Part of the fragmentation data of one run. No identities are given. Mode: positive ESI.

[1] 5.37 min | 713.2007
149.0621 | 23; 197.0159 | 16; 267.0503 | 21; 285.0692 | 22; 337.1059 | 18; 399.0758 | 100; 400.0820 | 34; 401.0779 | 12; 417.0859 | 50; 418.0891 | 20

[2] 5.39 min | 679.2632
102.0654 | 9; 251.1251 | 8; 313.0669 | 8; 337.1046 | 51; 338.1092 | 18; 365.1362 | 100; 366.1402 | 28; 367.1417 | 10; 367.2491 | 14; 381.1309 | 11

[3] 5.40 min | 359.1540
105.0334 | 56; 129.0548 | 8; 149.0603 | 100; 150.0714 | 9; 153.1668 | 8; 163.0756 | 90; 164.0788 | 16; 173.0960 | 16; 191.1075 | 13; 240.0342 | 8

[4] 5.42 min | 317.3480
98.0957 | 4; 105.0340 | 27; 106.0340 | 9; 109.1049 | 6; 141.1279 | 4; 149.0598 | 100; 150.0627 | 18; 167.1437 | 5; 197.0664 | 5; 245.2297 | 6

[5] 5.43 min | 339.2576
149.1340 | 3; 157.9850 | 3; 159.9719 | 3; 212.0825 | 3; 236.0193 | 3; 253.1185 | 3; 254.1208 | 4; 275.1750 | 3; 285.2250 | 3; 337.1050 | 100

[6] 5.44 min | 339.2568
159.9679 | 4; 212.0608 | 3; 212.1911 | 3; 213.0840 | 3; 229.1099 | 3; 245.0731 | 3; 247.1183 | 5; 265.1273 | 3; 337.1043 | 100; 337.2231 | 4

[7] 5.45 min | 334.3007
105.0340 | 21; 106.0361 | 5; 106.0505 | 5; 107.0437 | 5; 149.0598 | 100; 150.0626 | 16; 223.0625 | 6; 245.2312 | 7; 269.2154 | 5; 332.3160 | 19

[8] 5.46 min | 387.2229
135.0816 | 12; 173.0931 | 26; 191.1076 | 100; 192.1105 | 15; 237.1513 | 54; 238.1524 | 33; 254.2462 | 21; 277.2194 | 16; 282.2854 | 21; 293.2589 | 11

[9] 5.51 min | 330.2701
105.0324 | 18; 107.0909 | 6; 121.1002 | 8; 131.0818 | 5; 133.1040 | 6; 149.0596 | 100; 150.0655 | 5; 163.1467 | 6; 293.2075 | 7; 295.2248 | 7

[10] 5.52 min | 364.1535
121.1024 | 79; 135.1140 | 82; 147.0508 | 79; 178.1679 | 82; 249.1360 | 89; 341.1304 | 100; 344.2641 | 86; 345.2349 | 75; 359.1059 | 79; 359.1462 | 75

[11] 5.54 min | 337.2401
114.0050 | 22; 135.0470 | 24; 159.9729 | 22; 165.1310 | 28; 171.9706 | 22; 175.1476 | 23; 197.1864 | 23; 207.1016 | 27; 262.1798 | 24; 337.2354 | 100

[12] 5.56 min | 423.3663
95.9514 | 7; 97.0706 | 7; 105.0720 | 6; 214.9307 | 6; 230.9310 | 6; 276.1653 | 6; 320.2942 | 100; 321.3000 | 19; 398.1303 | 6; 421.3138 | 6

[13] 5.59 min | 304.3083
91.0533 | 50; 97.0686 | 48; 113.0622 | 100; 138.0485 | 48; 185.0884 | 45; 207.1730 | 45; 212.2365 | 81; 229.2210 | 62; 256.9332 | 57; 275.1188 | 60

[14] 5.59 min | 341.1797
105.0331 | 12; 107.0497 | 12; 135.0820 | 17; 145.0655 | 25; 163.0753 | 46; 173.0983 | 15; 191.1063 | 100; 192.1097 | 23; 325.1415 | 19; 341.1770 | 20

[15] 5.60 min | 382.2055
128.0629 | 8; 133.1040 | 10; 135.0821 | 8; 152.0469 | 11; 161.0887 | 8; 191.1088 | 21; 199.1875 | 9; 218.0753 | 11; 365.3492 | 10; 382.2017 | 100

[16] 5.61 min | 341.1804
105.0350 | 15; 107.0479 | 12; 117.0731 | 12; 133.0640 | 17; 135.0831 | 16; 161.0962 | 12; 163.0754 | 30; 173.0954 | 30; 191.1066 | 100; 325.1448 | 14

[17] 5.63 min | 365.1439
121.1002 | 27; 155.1465 | 20; 174.9055 | 24; 197.0775 | 21; 211.0889 | 20; 211.9824 | 20; 243.1020 | 23; 363.1578 | 100; 363.2145 | 21; 363.2271 | 27

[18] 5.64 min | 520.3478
104.1058 | 79; 105.0339 | 40; 125.0001 | 39; 163.0769 | 40; 184.0734 | 100; 321.1679 | 37; 322.1714 | 28; 502.3316 | 35; 507.4969 | 37; 518.2894 | 33

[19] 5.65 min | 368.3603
101.0616 | 24; 102.0915 | 23; 211.1236 | 27; 268.2700 | 24; 305.1916 | 28; 312.1389 | 24; 350.2288 | 24; 362.8115 | 24; 366.1372 | 100; 366.2657 | 24

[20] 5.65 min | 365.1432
107.0395 | 82; 181.1578 | 70; 195.1370 | 74; 212.0548 | 100; 217.1223 | 85; 227.0500 | 78; 298.2126 | 78; 317.2245 | 74; 325.8301 | 74; 345.6710 | 74

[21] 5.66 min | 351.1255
105.0373 | 8; 135.1140 | 7; 153.0488 | 7; 162.0896 | 6; 229.0857 | 8; 277.2203 | 8; 313.0107 | 7; 319.1573 | 8; 327.1522 | 10; 351.1224 | 100

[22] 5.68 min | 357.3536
105.0333 | 22; 163.0758 | 35; 171.1451 | 9; 294.7826 | 9; 296.2949 | 100; 297.2964 | 25; 298.2943 | 15; 355.2240 | 9; 355.2831 | 11; 357.3492 | 66

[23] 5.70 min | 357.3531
93.0717 | 4; 105.0320 | 4; 163.0759 | 21; 219.0749 | 4; 287.1624 | 4; 296.2950 | 100; 297.2986 | 17; 298.3076 | 6; 329.1979 | 4; 355.3684 | 8

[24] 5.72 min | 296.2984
123.1181 | 5; 134.9893 | 4; 145.0950 | 4; 157.0868 | 4; 183.1409 | 4; 257.2475 | 12; 275.2543 | 5; 276.1588 | 7; 279.2346 | 6; 296.2953 | 100

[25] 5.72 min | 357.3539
105.0339 | 19; 163.0762 | 29; 171.1062 | 8; 187.1499 | 7; 221.1869 | 7; 296.2952 | 100; 297.2958 | 29; 331.2212 | 7; 355.3656 | 19; 357.3495 | 29

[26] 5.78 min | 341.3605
95.0907 | 22; 105.0328 | 25; 163.0770 | 100; 168.0538 | 24; 177.1690 | 22; 269.2545 | 22; 296.2970 | 47; 297.3043 | 40; 327.0792 | 61; 339.1054 | 49

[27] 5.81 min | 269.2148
96.9668 | 7; 98.9819 | 11; 121.1034 | 7; 141.1279 | 12; 183.1368 | 15; 207.2132 | 10; 223.2066 | 100; 224.2113 | 17; 245.1187 | 7; 251.2030 | 16

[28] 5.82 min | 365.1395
133.0944 | 6; 156.1164 | 6; 171.1113 | 7; 221.1957 | 6; 250.0771 | 6; 263.1465 | 6; 337.1706 | 7; 345.2018 | 6; 354.6929 | 6; 365.1359 | 100

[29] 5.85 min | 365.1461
151.1460 | 92; 202.0965 | 96; 211.1408 | 83; 303.1491 | 88; 331.6695 | 83; 340.2328 | 100; 345.1830 | 88; 346.2365 | 92; 348.2594 | 88; 348.8718 | 100

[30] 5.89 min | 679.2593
107.0864 | 8; 317.1742 | 9; 337.1024 | 100; 337.2029 | 8; 338.1073 | 22; 341.2076 | 8; 341.2386 | 9; 365.1353 | 67; 366.1401 | 18; 367.1367 | 10

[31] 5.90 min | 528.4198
133.0837 | 20; 135.0770 | 12; 177.1114 | 15; 201.0466 | 9; 221.1483 | 12; 229.2178 | 10; 283.1705 | 10; 371.2261 | 29; 511.3820 | 100; 512.3878 | 28

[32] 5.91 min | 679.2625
91.0534 | 8; 201.1284 | 7; 267.2030 | 8; 316.1242 | 8; 337.1045 | 100; 338.1079 | 14; 365.1371 | 81; 366.1356 | 17; 441.2151 | 8; 462.0928 | 8

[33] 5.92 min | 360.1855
99.0531 | 2; 103.0177 | 2; 105.0347 | 33; 145.0662 | 2; 163.0760 | 100; 164.0795 | 14; 165.0810 | 2; 229.2392 | 2; 357.2676 | 2; 358.3727 | 3

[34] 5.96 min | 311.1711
97.0294 | 10; 135.0447 | 100; 136.0479 | 13; 155.1391 | 8; 161.0943 | 37; 162.0987 | 11; 165.0875 | 7; 292.2143 | 13; 293.1632 | 8; 309.1329 | 19

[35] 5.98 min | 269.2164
107.0863 | 16; 121.1016 | 41; 135.1184 | 26; 137.1327 | 16; 149.1321 | 23; 159.1165 | 17; 205.1960 | 100; 206.1995 | 27; 215.1793 | 28; 233.1886 | 31

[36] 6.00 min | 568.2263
105.0342 | 39; 149.0603 | 100; 150.0612 | 14; 193.0844 | 32; 276.1585 | 10; 301.6936 | 10; 341.1004 | 43; 342.1051 | 18; 343.1118 | 14; 565.3898 | 10

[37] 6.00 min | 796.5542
149.1339 | 58; 157.1015 | 53; 163.1212 | 49; 229.1156 | 56; 257.1531 | 58; 263.1946 | 58; 487.2321 | 56; 651.3341 | 49; 655.8119 | 56; 779.5145 | 100

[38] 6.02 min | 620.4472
149.0232 | 39; 169.1249 | 22; 178.1201 | 19; 213.1244 | 19; 233.1938 | 21; 234.2004 | 33; 321.2404 | 24; 577.1451 | 43; 603.4097 | 100; 604.4088 | 30

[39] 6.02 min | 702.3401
105.0342 | 18; 106.0377 | 2; 163.0762 | 41; 164.0801 | 4; 343.1540 | 24; 344.1570 | 5; 360.1803 | 4; 365.1368 | 100

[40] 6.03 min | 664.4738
105.0318 | 26; 135.0771 | 17; 163.0757 | 22; 221.1389 | 15; 365.1357 | 100; 366.1425 | 66; 367.1323 | 19; 647.4401 | 34; 648.4289 | 16; 649.4407 | 15

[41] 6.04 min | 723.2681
272.9666 | 4; 365.1373 | 8; 379.1555 | 5; 381.1103 | 100; 381.1674 | 5; 382.1084 | 28; 383.1104 | 14; 384.1156 | 4; 538.2271 | 4; 721.4747 | 9

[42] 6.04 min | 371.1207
105.0342 | 79; 107.0375 | 10; 121.1003 | 11; 130.9795 | 11; 163.0766 | 65; 164.0806 | 25; 195.0177 | 18; 314.0563 | 12; 368.1430 | 20; 371.1183 | 100

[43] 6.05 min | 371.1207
105.0340 | 96; 106.0380 | 16; 163.0761 | 100; 164.0783 | 15; 293.0344 | 12; 309.1002 | 15; 310.0874 | 12; 311.0966 | 11; 368.1428 | 13; 369.1250 | 16

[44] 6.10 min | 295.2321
93.0716 | 11; 105.0699 | 16; 109.1007 | 14; 133.1040 | 12; 151.1105 | 42; 179.0027 | 17; 249.2238 | 16; 257.2446 | 15; 259.2062 | 12; 277.2166 | 100

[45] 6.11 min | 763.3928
146.9841 | 5; 221.0532 | 5; 321.1448 | 7; 365.1353 | 10; 366.1392 | 3; 417.0730 | 3; 421.2330 | 100; 422.2363 | 21; 423.2383 | 5; 437.0817 | 3

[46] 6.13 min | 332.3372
91.0558 | 37; 92.0598 | 38; 105.0332 | 58; 147.0846 | 27; 149.0620 | 89; 150.0552 | 31; 215.1756 | 27; 218.1958 | 31; 240.2698 | 100; 330.2555 | 31

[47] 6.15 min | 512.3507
199.1499 | 14; 227.2016 | 100; 228.2056 | 31; 475.3085 | 13; 503.8314 | 57; 504.3345 | 25; 504.8397 | 14; 506.2976 | 35; 506.8106 | 29; 507.3047 | 15

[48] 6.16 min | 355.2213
107.0713 | 100; 108.0733 | 9; 124.9882 | 9; 127.1535 | 11; 254.2426 | 11; 281.2568 | 10; 295.1103 | 9; 313.2887 | 9; 314.3100 | 10; 323.2193 | 9

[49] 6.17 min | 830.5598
155.0763 | 9; 157.0867 | 7; 227.2003 | 100; 228.2028 | 20; 229.2050 | 7; 377.2905 | 5; 635.3232 | 9; 813.5135 | 37; 814.5343 | 8; 815.5090 | 10

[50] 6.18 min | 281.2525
109.1010 | 51; 111.1178 | 86; 123.1179 | 53; 125.1332 | 51; 133.1012 | 65; 135.1151 | 53; 193.1574 | 67; 237.2250 | 79; 245.2246 | 93; 263.2377 | 100

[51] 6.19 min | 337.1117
123.8926 | 7; 205.9902 | 7; 211.0284 | 8; 232.0654 | 8; 234.9881 | 8; 295.1666 | 19; 296.1702 | 7; 314.1840 | 8; 335.1247 | 100; 335.2216 | 12

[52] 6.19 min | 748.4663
227.1969 | 58; 297.2396 | 100; 391.2697 | 39; 435.0522 | 37; 507.3958 | 39; 516.1707 | 42; 542.7567 | 39; 547.2778 | 51; 715.4717 | 37; 746.3511 | 56

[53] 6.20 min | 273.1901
123.1164 | 17; 169.0974 | 19; 183.1193 | 19; 197.1318 | 64; 210.1047 | 21; 225.1273 | 23; 226.1283 | 18; 235.2026 | 19; 255.1732 | 100; 256.1804 | 18

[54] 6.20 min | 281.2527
123.1140 | 74; 133.1041 | 53; 139.0806 | 49; 149.0238 | 66; 167.1452 | 51; 175.1450 | 72; 185.1552 | 66; 221.2275 | 53; 245.2266 | 100; 263.2365 | 94

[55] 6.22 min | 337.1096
149.0611 | 7; 178.0008 | 7; 273.1185 | 15; 283.2574 | 6; 291.1245 | 7; 295.1592 | 9; 307.1432 | 6; 314.1401 | 6; 335.1237 | 10; 337.1053 | 100

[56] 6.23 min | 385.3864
109.9823 | 4; 126.0997 | 4; 143.0855 | 4; 227.1998 | 4; 257.1405 | 4; 274.0515 | 4; 293.1565 | 4; 324.3259 | 100; 325.3301 | 19; 326.3410 | 9

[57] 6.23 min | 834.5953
161.1266 | 9; 180.0464 | 9; 227.2003 | 100; 228.2064 | 16; 239.0589 | 9; 275.1486 | 10; 488.2335 | 10; 502.6596 | 12; 783.3799 | 12; 818.5572 | 11

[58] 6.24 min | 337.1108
142.9392 | 32; 255.1044 | 43; 291.1215 | 100; 296.1368 | 31; 309.1351 | 43; 310.1398 | 30; 311.1335 | 41; 316.1483 | 47; 317.2774 | 33; 335.1235 | 36

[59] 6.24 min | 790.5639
127.0771 | 7; 157.0866 | 8; 227.2013 | 100; 228.2066 | 28; 255.2318 | 13; 528.4104 | 9; 760.4402 | 12; 773.5223 | 19; 774.5156 | 10; 788.5247 | 9

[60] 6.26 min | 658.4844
225.1725 | 5; 227.1997 | 100; 228.2038 | 17; 286.1624 | 5; 383.1999 | 13; 398.1182 | 6; 553.4274 | 6; 641.4496 | 33; 642.4442 | 9; 656.4708 | 10

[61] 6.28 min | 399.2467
133.0860 | 24; 151.0969 | 74; 152.1034 | 6; 169.1972 | 8; 227.0860 | 4; 257.2472 | 8; 274.0055 | 4; 319.2851 | 100; 320.2862 | 12; 384.2579 | 4

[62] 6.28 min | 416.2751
133.0865 | 6; 141.1153 | 5; 151.0973 | 39; 198.0696 | 5; 257.2513 | 5; 319.2845 | 100; 320.2867 | 31; 336.3109 | 6; 337.3186 | 5; 367.1871 | 4

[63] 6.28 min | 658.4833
133.0811 | 13; 227.2010 | 100; 228.2054 | 16; 365.1326 | 10; 383.2044 | 29; 384.2100 | 11; 437.2059 | 10; 641.4413 | 22; 656.4966 | 18; 658.4738 | 43

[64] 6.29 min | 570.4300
133.0865 | 7; 227.2001 | 100; 228.2032 | 29; 255.2313 | 8; 359.2869 | 6; 528.0041 | 7; 537.3403 | 7; 553.3918 | 20; 554.3981 | 10; 555.3933 | 6

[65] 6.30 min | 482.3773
117.0715 | 4; 133.0865 | 5; 135.0886 | 5; 177.1136 | 4; 227.1998 | 100; 228.2037 | 15; 267.1543 | 4; 271.2284 | 4; 465.3433 | 16; 466.3383 | 7

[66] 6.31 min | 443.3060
107.0868 | 37; 133.0904 | 28; 227.1982 | 35; 255.9750 | 28; 340.2184 | 27; 363.3098 | 100; 364.3078 | 42; 395.2160 | 32; 410.2409 | 29; 441.3275 | 28

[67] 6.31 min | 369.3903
123.1213 | 4; 125.0963 | 4; 135.1201 | 5; 278.1377 | 5; 324.3252 | 100; 325.3293 | 14; 328.2064 | 6; 345.2081 | 18; 346.2193 | 7; 367.1412 | 7

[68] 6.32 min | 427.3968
324.3263 | 100; 325.3299 | 17; 326.3336 | 2

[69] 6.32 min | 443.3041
105.0719 | 8; 133.0840 | 17; 134.0852 | 9; 178.1174 | 8; 195.1214 | 25; 363.3109 | 100; 364.3077 | 26; 386.1345 | 8; 441.2968 | 10; 441.7610 | 8

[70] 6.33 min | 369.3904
121.0367 | 7; 135.1185 | 7; 150.1041 | 7; 159.0762 | 7; 175.1422 | 6; 227.1324 | 6; 232.0530 | 7; 324.3235 | 100; 325.3291 | 30; 367.1295 | 9

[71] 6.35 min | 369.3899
153.0931 | 7; 199.1511 | 6; 227.1302 | 12; 237.1323 | 6; 275.2475 | 7; 308.0916 | 7; 323.8700 | 7; 324.3263 | 100; 325.3314 | 27; 335.2521 | 7

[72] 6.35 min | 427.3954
95.0848 | 3; 113.9646 | 3; 134.0922 | 3; 199.1454 | 3; 215.1464 | 3; 324.3262 | 100; 325.3309 | 13; 326.3379 | 8; 412.3011 | 3; 427.3912 | 22

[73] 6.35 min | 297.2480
135.1169 | 11; 141.1249 | 22; 151.1472 | 12; 169.1598 | 43; 183.1377 | 100; 184.1412 | 22; 234.2317 | 10; 251.2371 | 66; 252.2419 | 19; 279.2293 | 18

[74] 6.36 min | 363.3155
105.0325 | 61; 106.0360 | 41; 117.0908 | 34; 134.0208 | 34; 164.0803 | 100; 180.0944 | 34; 195.1214 | 41; 223.1247 | 42; 267.2328 | 36; 335.1329 | 37

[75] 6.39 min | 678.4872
121.0631 | 50; 177.1165 | 43; 337.1034 | 55; 365.1369 | 90; 366.1382 | 60; 379.1521 | 35; 380.1518 | 42; 661.4442 | 100; 662.4409 | 61; 663.4717 | 39

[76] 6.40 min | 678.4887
149.1000 | 39; 165.0952 | 26; 283.2273 | 27; 291.7285 | 30; 322.1870 | 26; 337.1010 | 92; 365.1353 | 100; 366.1385 | 43; 661.4503 | 66; 662.4542 | 37

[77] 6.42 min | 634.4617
131.0727 | 7; 133.0872 | 12; 141.1113 | 7; 255.2280 | 6; 291.2293 | 12; 454.3491 | 6; 454.3830 | 7; 617.4269 | 23; 618.4224 | 15; 634.4525 | 100

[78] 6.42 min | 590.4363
98.8691 | 16; 121.0674 | 22; 133.0841 | 16; 147.0831 | 17; 221.1348 | 18; 291.2291 | 17; 447.2578 | 47; 573.4002 | 100; 574.4000 | 62; 575.3991 | 19

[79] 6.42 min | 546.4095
101.0296 | 23; 247.2098 | 35; 343.2108 | 30; 352.2408 | 20; 392.0012 | 21; 403.2312 | 69; 485.3517 | 24; 526.9993 | 21; 529.3726 | 100; 530.3745 | 67

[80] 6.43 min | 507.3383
253.1328 | 8; 298.1748 | 8; 407.3364 | 30; 408.3398 | 20; 421.2261 | 12; 424.3668 | 12; 429.3200 | 100; 430.3233 | 18; 431.3271 | 8; 507.3312 | 51

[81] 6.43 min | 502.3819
177.1097 | 10; 239.1497 | 10; 291.2296 | 17; 359.2048 | 28; 407.3357 | 100; 408.3419 | 15; 424.3647 | 21; 425.3642 | 13; 485.3446 | 51; 486.3506 | 9

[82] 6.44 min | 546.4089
133.0849 | 26; 291.2347 | 9; 292.2362 | 10; 335.2596 | 16; 403.2280 | 34; 404.2404 | 13; 498.2101 | 10; 529.3733 | 100; 530.3718 | 38; 531.3886 | 12

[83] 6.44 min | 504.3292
133.0858 | 13; 177.1111 | 10; 359.2056 | 21; 407.3363 | 100; 408.3390 | 33; 424.3618 | 43; 485.3487 | 27; 486.3519 | 14; 487.3554 | 12; 502.3682 | 16

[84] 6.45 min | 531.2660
133.0886 | 100; 142.9397 | 84; 177.1142 | 54; 205.0382 | 42; 221.1388 | 61; 359.2289 | 48; 389.2665 | 51; 413.2666 | 41; 428.3097 | 48; 529.3517 | 68

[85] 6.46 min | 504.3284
239.1499 | 10; 257.2455 | 7; 359.2094 | 19; 407.3372 | 100; 408.3387 | 20; 424.3648 | 32; 425.3678 | 11; 485.3476 | 28; 486.3517 | 17; 502.3750 | 17

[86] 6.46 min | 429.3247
133.0833 | 8; 134.0485 | 8; 191.1818 | 12; 231.1275 | 11; 233.1297 | 10; 298.2780 | 9; 324.3257 | 12; 411.3351 | 9; 427.3243 | 12; 429.3188 | 100

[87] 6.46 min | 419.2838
105.0312 | 36; 108.0953 | 37; 132.0648 | 36; 133.0904 | 40; 163.0765 | 100; 164.0797 | 58; 188.1030 | 37; 216.2152 | 39; 233.2208 | 36; 417.2639 | 54

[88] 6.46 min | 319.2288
135.1164 | 100; 189.0340 | 50; 219.2132 | 53; 255.0090 | 50; 266.2550 | 53

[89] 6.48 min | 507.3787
109.1033 | 15; 133.0864 | 40; 407.3353 | 15; 424.3635 | 23; 429.3202 | 59; 430.3218 | 22; 498.8583 | 100; 499.3618 | 41; 499.8571 | 21; 501.3354 | 23

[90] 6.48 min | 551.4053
133.0868 | 5; 317.6956 | 6; 453.3760 | 5; 468.3876 | 22; 469.3928 | 18; 473.3467 | 100; 474.3507 | 26; 475.3467 | 6; 542.8900 | 7; 543.3939 | 5

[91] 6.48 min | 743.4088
118.0545 | 7; 135.0909 | 7; 215.0414 | 7; 227.1280 | 10; 313.2669 | 9; 396.7906 | 7; 483.3671 | 100; 484.3710 | 41; 485.3601 | 10; 729.5289 | 16

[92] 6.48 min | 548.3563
177.1123 | 16; 283.1725 | 10; 451.3618 | 83; 452.3666 | 39; 468.3887 | 100; 469.3977 | 34; 473.3410 | 14; 530.3692 | 11; 542.8749 | 12; 545.3452 | 13

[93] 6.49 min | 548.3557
133.0895 | 7; 451.3635 | 100; 452.3625 | 18; 453.3685 | 8; 468.3906 | 84; 469.3897 | 23; 470.3926 | 6; 530.3658 | 9; 545.3459 | 8; 546.3997 | 14

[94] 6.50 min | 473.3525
133.0859 | 7; 155.0959 | 5; 177.1104 | 9; 186.1285 | 5; 199.1244 | 9; 215.1172 | 5; 373.2145 | 7; 373.7180 | 6; 453.3580 | 8; 473.3457 | 100

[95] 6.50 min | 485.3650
295.6899 | 14; 333.1915 | 11; 342.7695 | 12; 476.8432 | 100; 477.3450 | 35; 477.8495 | 16; 479.3185 | 48; 479.8185 | 25; 482.4089 | 16; 483.8521 | 12

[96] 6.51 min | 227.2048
97.0650 | 30; 107.0858 | 37; 111.1162 | 33; 121.1015 | 34; 135.1161 | 69; 139.1147 | 43; 149.1332 | 37; 153.1282 | 28; 191.1810 | 100; 209.1904 | 57

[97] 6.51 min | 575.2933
105.0699 | 3; 142.9385 | 6; 163.0733 | 5; 193.0841 | 3; 239.0882 | 5; 455.3345 | 9; 471.3266 | 4; 495.3864 | 5; 573.3929 | 5; 575.2847 | 100

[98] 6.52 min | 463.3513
133.0873 | 16; 177.1129 | 12; 371.2403 | 12; 454.8287 | 100; 455.3297 | 58; 455.8320 | 25; 457.3077 | 37; 457.8093 | 18; 461.8346 | 20; 463.3461 | 44

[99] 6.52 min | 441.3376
102.0652 | 8; 133.0871 | 10; 188.1029 | 9; 210.1176 | 8; 351.1973 | 10; 432.8181 | 100; 433.3192 | 26; 433.8171 | 16; 435.2958 | 46; 435.7924 | 25

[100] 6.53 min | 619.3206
107.0078 | 24; 133.0860 | 23; 142.9382 | 30; 151.0378 | 30; 239.0851 | 42; 265.1042 | 64; 283.1176 | 25; 499.3599 | 100; 500.3626 | 43; 539.4119 | 32

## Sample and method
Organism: Homo sapiens
Instrument: maXis
Study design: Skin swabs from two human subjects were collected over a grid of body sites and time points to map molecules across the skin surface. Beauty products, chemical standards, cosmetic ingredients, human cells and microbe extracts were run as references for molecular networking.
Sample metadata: material: skin swab
Data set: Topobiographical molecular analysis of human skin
